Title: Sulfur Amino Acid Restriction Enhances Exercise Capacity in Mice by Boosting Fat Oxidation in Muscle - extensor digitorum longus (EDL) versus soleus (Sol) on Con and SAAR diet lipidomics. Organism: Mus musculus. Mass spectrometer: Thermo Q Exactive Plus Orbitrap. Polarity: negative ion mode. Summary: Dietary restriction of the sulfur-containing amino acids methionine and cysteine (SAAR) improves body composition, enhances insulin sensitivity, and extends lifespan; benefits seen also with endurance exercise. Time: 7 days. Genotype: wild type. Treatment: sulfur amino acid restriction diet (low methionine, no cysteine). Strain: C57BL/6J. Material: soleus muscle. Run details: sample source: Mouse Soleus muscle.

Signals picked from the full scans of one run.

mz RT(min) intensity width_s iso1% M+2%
825.413 6.71 2.5e5 42 - -
571.312 6.71 2.5e5 54 - -
531.317 6.71 2.4e5 53 - -
359.244 6.71 2.3e5 27 - -
303.124 6.71 1.9e5 14 - -
679.356 6.73 1.1e6 46 39 -
295.192 6.73 8.1e5 29 - -
657.290 6.73 7.3e5 43 - -
415.271 6.73 3.3e5 54 - -
355.177 6.73 3.3e5 87 - -
453.250 6.73 2.4e5 47 - -
487.292 6.73 2.3e5 60 - -
515.249 6.73 2.1e5 13 - -
615.339 6.73 2.0e5 35 - -
738.362 6.73 1.9e5 28 - -
665.303 6.73 1.9e5 8 - -
599.248 6.76 7.2e5 15 34 30
684.310 6.76 6.5e5 21 36 -
365.197 6.76 6.1e5 77 - -
371.244 6.76 6.0e5 36 - -
219.176 6.76 5.8e5 15 - -
517.302 6.76 4.7e5 63 - -
721.366 6.76 4.0e5 74 - -
224.166 6.76 3.7e5 10 - -
383.208 6.76 3.3e5 82 - -
329.197 6.76 2.9e5 49 - -
309.136 6.76 2.8e5 8 - -
957.491 6.76 2.6e5 20 - -
659.286 6.76 2.4e5 7 - -
541.302 6.76 2.1e5 45 - -
323.187 6.78 1.0e6 22 - -
329.140 6.78 8.6e5 10 - -
385.260 6.78 7.6e5 45 23 -
345.148 6.78 7.0e5 11 - -
287.223 6.78 6.3e5 20 - -
265.181 6.78 6.0e5 32 - -
626.268 6.78 5.3e5 17 - -
511.292 6.78 2.3e5 45 - -
319.156 6.78 1.8e5 22 - -
311.151 6.80 1.2e6 21 19 -
349.130 6.80 4.7e5 10 - -
883.455 6.80 3.0e5 34 - -
271.171 6.80 2.6e5 8 - -
552.275 6.80 2.4e5 10 - -
555.317 6.80 2.3e5 57 - -
277.181 6.83 1.2e6 11 - -
223.029 6.83 1.1e6 15 - -
301.202 6.83 1.1e6 24 19 -
427.271 6.83 5.0e5 50 - -
265.109 6.83 2.9e5 13 - -
527.227 6.83 2.7e5 8 - -
793.424 6.83 2.4e5 43 - -
459.297 6.83 2.4e5 42 - -
391.213 6.83 2.0e5 57 - -
771.359 6.83 1.7e5 10 - -
375.181 6.85 9.8e5 17 22 -
367.213 6.85 5.8e5 71 - -
237.150 6.85 4.5e5 57 - -
239.060 6.85 3.3e5 11 - -
483.297 6.85 3.2e5 61 - -
391.175 6.85 3.1e5 14 - -
513.307 6.85 3.1e5 57 - -
333.171 6.85 3.0e5 66 - -
453.286 6.85 3.0e5 57 - -
795.402 6.85 2.8e5 56 - -
527.323 6.85 2.6e5 59 - -
543.318 6.85 2.3e5 57 - -
373.260 6.85 2.2e5 31 - -
536.280 6.85 2.1e5 10 - -
369.229 6.87 6.4e5 59 23 -
439.271 6.87 5.0e5 28 - -
719.349 6.87 3.3e5 59 - -
425.255 6.87 2.7e5 60 - -
405.251 6.87 2.6e5 17 - -
445.282 6.87 2.5e5 39 - -
242.148 6.87 2.0e5 13 - -
575.344 6.87 2.0e5 21 - -
481.281 6.87 2.0e5 59 - -
353.138 6.87 1.8e5 6 - -
221.119 6.90 8.8e5 10 - -
311.187 6.90 7.8e5 38 - -
383.244 6.90 6.8e5 63 23 -
223.171 6.90 6.5e5 10 - -
315.161 6.90 5.4e5 18 - -
231.176 6.90 4.3e5 10 - -
233.119 6.90 4.1e5 10 - -
471.297 6.90 3.9e5 50 - -
557.334 6.90 2.5e5 59 - -
379.213 6.90 2.3e5 71 - -
867.461 6.90 2.2e5 34 - -
331.156 6.90 2.0e5 34 - -
529.339 6.90 1.9e5 20 - -
291.124 6.90 1.8e5 8 - -
525.307 6.90 1.7e5 43 - -
301.239 6.90 1.5e5 10 - -
353.234 6.92 1.2e6 21 24 -
325.202 6.92 1.1e6 64 20 -
247.171 6.92 6.4e5 28 - -
361.166 6.92 4.3e5 21 - -
261.150 6.92 3.9e5 31 - -
